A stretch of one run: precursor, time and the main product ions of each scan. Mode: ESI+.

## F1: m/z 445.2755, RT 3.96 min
strong (>30%): 445.276
weak (<5%): 81.066 148.114 177.131 293.138 297.126 301.100 336.148 373.200 407.662

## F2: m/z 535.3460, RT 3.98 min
strong (>30%): 535.344
medium (5-30%): 253.108 533.310
weak (<5%): 137.055 172.096 220.070 248.134 333.175 374.218 533.237

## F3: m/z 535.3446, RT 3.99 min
strong (>30%): 535.345
medium (5-30%): 337.202 533.305
weak (<5%): 173.099 200.052 315.100 379.230 469.198 489.029 505.186

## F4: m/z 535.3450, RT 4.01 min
strong (>30%): 535.345
medium (5-30%): 205.046 414.183 443.202 533.297
weak (<5%): 129.106 135.112 356.158 379.218 393.244

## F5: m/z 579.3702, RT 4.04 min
strong (>30%): 579.368
medium (5-30%): 123.088 147.120 233.089 447.232 499.246 513.067 576.885 577.333 577.379

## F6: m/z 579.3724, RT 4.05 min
strong (>30%): 579.372
medium (5-30%): 577.278 577.329
weak (<5%): 318.160 365.158 417.206 477.105 561.304 576.308 576.365

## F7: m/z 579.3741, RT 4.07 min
strong (>30%): 579.370
medium (5-30%): 302.936 347.150 406.236 420.255 463.263 576.319 576.355 577.269 577.337

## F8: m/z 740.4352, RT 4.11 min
strong (>30%): 184.073 740.433
medium (5-30%): 185.072 207.137 281.153 305.132 427.133 432.246 553.718 631.276

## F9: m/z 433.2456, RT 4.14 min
strong (>30%): 125.100 227.128 245.136 415.239 431.237
medium (5-30%): 171.103 228.132 246.135 397.222 416.229

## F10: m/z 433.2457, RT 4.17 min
strong (>30%): 227.129 245.140 415.233
medium (5-30%): 97.100 125.097 143.108 189.114 228.132 397.219 416.235

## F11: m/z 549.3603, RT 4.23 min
strong (>30%): 549.362
medium (5-30%): 547.356
weak (<5%): 184.078 245.137 335.181 351.099 355.384 511.329 547.264 547.310

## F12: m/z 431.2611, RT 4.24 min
strong (>30%): 431.261
medium (5-30%): 133.062 273.134 279.072 304.136 415.241 429.260
weak (<5%): 111.045 222.044 250.144

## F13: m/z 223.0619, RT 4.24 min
strong (>30%): 93.068 121.101 123.116 126.056 191.012 193.055 193.095 200.142 207.029 209.013

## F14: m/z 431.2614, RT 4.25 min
strong (>30%): 431.262
medium (5-30%): 133.063 150.994 230.970 240.077 265.177 291.024 337.092 415.239 429.200

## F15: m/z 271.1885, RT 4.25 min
strong (>30%): 271.189
medium (5-30%): 96.080 137.098 155.096 159.116 170.015 197.058 215.186 224.099 255.158

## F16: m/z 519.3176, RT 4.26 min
strong (>30%): 517.315 519.315
medium (5-30%): 137.063 169.127 407.204 447.291 448.294 503.329 516.307 517.275

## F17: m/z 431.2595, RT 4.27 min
strong (>30%): 431.262
weak (<5%): 97.062 111.087 189.117 205.086 277.086 371.248 416.266 429.168 429.244

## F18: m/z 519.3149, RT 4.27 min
strong (>30%): 317.173 416.153 447.293 448.290 503.353 517.208 517.301
medium (5-30%): 254.150 287.128 498.492

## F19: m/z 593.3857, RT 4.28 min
strong (>30%): 593.387
medium (5-30%): 590.335 590.391 590.816 591.304
weak (<5%): 167.105 179.067 213.077 259.075 461.284

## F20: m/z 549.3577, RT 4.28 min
strong (>30%): 549.362
medium (5-30%): 184.078 547.259 547.275 547.333
weak (<5%): 168.081 223.152 234.147 235.138 462.127

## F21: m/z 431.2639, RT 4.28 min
strong (>30%): 431.263
medium (5-30%): 429.267
weak (<5%): 128.072 147.056 163.045 272.171 277.138 319.067 339.119 382.128

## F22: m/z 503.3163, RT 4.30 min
strong (>30%): 503.318
medium (5-30%): 115.055 205.114 230.045 277.173 418.144 447.315 466.308 467.259 501.311

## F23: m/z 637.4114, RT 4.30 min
strong (>30%): 637.416
medium (5-30%): 285.115 344.120 634.187 634.344 634.468 635.300 635.369
weak (<5%): 147.118 475.298

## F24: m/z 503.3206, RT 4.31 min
strong (>30%): 503.320
medium (5-30%): 117.093 501.310
weak (<5%): 127.128 159.988 251.085 299.041 332.171 415.155 422.768

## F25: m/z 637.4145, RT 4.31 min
strong (>30%): 637.414
medium (5-30%): 308.190 319.092 353.235 609.320 635.392
weak (<5%): 251.170 484.019 574.288 635.326

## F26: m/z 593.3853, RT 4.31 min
strong (>30%): 593.387
medium (5-30%): 151.113 230.002 241.080 254.048 315.087 389.104 463.650 575.978 591.344

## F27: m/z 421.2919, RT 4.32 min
strong (>30%): 419.277 421.293
medium (5-30%): 193.121 311.065 319.144 352.697 356.912 372.744 403.292 419.221

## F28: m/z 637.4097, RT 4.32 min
strong (>30%): 637.415
medium (5-30%): 135.113 336.115 465.182 635.297 635.366
weak (<5%): 237.036 271.090 351.149 535.004

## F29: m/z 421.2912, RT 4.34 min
strong (>30%): 419.243 419.276 421.290
medium (5-30%): 161.050 215.109 249.174 329.176 347.181 361.233 403.275

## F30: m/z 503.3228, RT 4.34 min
strong (>30%): 503.320
medium (5-30%): 501.282
weak (<5%): 237.124 249.087 295.190 355.180 387.193 447.269 483.294 500.318

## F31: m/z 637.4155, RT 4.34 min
strong (>30%): 637.409
medium (5-30%): 181.055 295.147 312.158 335.217 379.203 413.219 532.187 635.335 635.449

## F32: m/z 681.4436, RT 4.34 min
strong (>30%): 681.435
medium (5-30%): 175.075 180.061 307.233 322.176 349.191 415.161 431.208 480.880 679.420

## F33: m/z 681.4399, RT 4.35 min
strong (>30%): 681.446
medium (5-30%): 182.103 200.090 281.106 348.199 348.976 351.219 474.910 678.389 679.212

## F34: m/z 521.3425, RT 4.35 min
strong (>30%): 519.320 521.341
medium (5-30%): 79.054 160.046 167.063 350.169 449.723 484.258 518.325 519.257

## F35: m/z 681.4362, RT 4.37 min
strong (>30%): 681.444
medium (5-30%): 245.102 303.086 336.073 351.187 481.228 602.019 677.371 678.495 679.369

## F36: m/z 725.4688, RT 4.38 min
strong (>30%): 725.467
medium (5-30%): 143.123 184.075 187.145 399.223 401.241 657.242 722.372 723.399 723.801

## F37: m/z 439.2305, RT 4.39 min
strong (>30%): 439.231
medium (5-30%): 165.104 245.140 274.105 289.192 294.102 312.127 436.287 437.216 437.254

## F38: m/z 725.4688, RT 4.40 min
strong (>30%): 725.462
medium (5-30%): 121.069 184.073 247.080 351.187 379.176 408.226 452.216 473.200 722.400

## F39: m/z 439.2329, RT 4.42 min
strong (>30%): 439.229
medium (5-30%): 227.135 234.142 245.135 251.128 294.116 312.127 423.122 437.269
weak (<5%): 189.120

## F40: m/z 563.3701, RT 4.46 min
strong (>30%): 561.339 563.377
medium (5-30%): 132.090 179.133 396.126 422.186 449.283 476.247 507.332 561.393

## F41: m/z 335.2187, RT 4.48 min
strong (>30%): 335.221
medium (5-30%): 149.061 165.126 316.282 333.198
weak (<5%): 151.044 203.148 232.130 241.183 265.104

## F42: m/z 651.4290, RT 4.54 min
strong (>30%): 651.428
medium (5-30%): 308.149 320.191 375.015 417.083 423.243 444.147 445.152 639.766 649.416

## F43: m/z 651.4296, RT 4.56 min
strong (>30%): 651.427
medium (5-30%): 163.073 649.365 649.421
weak (<5%): 241.109 332.180 333.185 376.038 384.206 577.674

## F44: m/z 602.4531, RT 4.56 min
strong (>30%): 103.076 117.090 131.072 153.096 233.183 293.185 331.085 524.113 600.342 602.447

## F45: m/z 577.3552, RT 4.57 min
strong (>30%): 575.323 577.355
medium (5-30%): 209.116 265.112 317.231 342.171 365.158 401.360 505.331 575.381

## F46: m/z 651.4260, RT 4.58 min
strong (>30%): 651.428
medium (5-30%): 227.128 309.167 414.212 425.270 648.362 649.356 649.405
weak (<5%): 264.132 469.355

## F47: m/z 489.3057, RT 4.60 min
strong (>30%): 489.305
medium (5-30%): 178.121 389.193 487.230 487.270 487.302
weak (<5%): 102.098 112.085 306.167 453.249

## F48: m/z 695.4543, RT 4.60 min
strong (>30%): 695.457
medium (5-30%): 227.127 326.148 379.211 383.275 436.114 451.241 537.226 692.401 693.437

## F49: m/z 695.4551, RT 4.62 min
strong (>30%): 695.453
medium (5-30%): 135.082 153.059 239.191 279.077 293.212 394.173 435.222 520.724 693.349

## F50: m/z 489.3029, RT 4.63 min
strong (>30%): 489.307
medium (5-30%): 487.308
weak (<5%): 147.115 177.112 229.153 332.193 441.343 469.337 487.236 487.762

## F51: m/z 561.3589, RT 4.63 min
strong (>30%): 561.363
medium (5-30%): 95.087 165.090 214.014 215.171 245.142 251.211 415.238 547.654 559.324

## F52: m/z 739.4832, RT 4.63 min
strong (>30%): 739.481
medium (5-30%): 112.086 184.075 272.162 333.069 343.137 412.210 491.137 549.205 701.045

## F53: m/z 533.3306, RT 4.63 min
strong (>30%): 533.326
medium (5-30%): 135.118 173.083 184.070 188.113 233.156 325.781 349.197 471.388 531.312

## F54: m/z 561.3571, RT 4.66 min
strong (>30%): 561.359
medium (5-30%): 559.337
weak (<5%): 93.075 99.044 251.131 254.171 293.213 373.225 429.300 505.317

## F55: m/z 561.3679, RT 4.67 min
strong (>30%): 128.075 214.134 223.152 251.117 335.216 347.191 365.237 396.679 546.334 558.321

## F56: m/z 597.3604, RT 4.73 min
strong (>30%): 597.363
medium (5-30%): 290.018 371.118 409.198 433.704 454.274 465.203 581.426 594.392 595.340

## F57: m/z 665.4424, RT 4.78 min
strong (>30%): 665.442
medium (5-30%): 215.141 336.217 382.264 447.162 499.104 662.298 663.269 663.328 663.411

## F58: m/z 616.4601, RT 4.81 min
strong (>30%): 243.939 245.936 274.933 287.944 331.953 475.994 477.990 540.004 558.019 616.469

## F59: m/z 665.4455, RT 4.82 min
strong (>30%): 665.445
weak (<5%): 184.076 259.061 413.238 417.319 425.132 487.737 564.316 663.319 663.421

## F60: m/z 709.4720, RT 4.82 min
strong (>30%): 709.470
medium (5-30%): 622.020 707.384
weak (<5%): 177.052 227.161 462.075 494.753 624.290 694.315 707.449
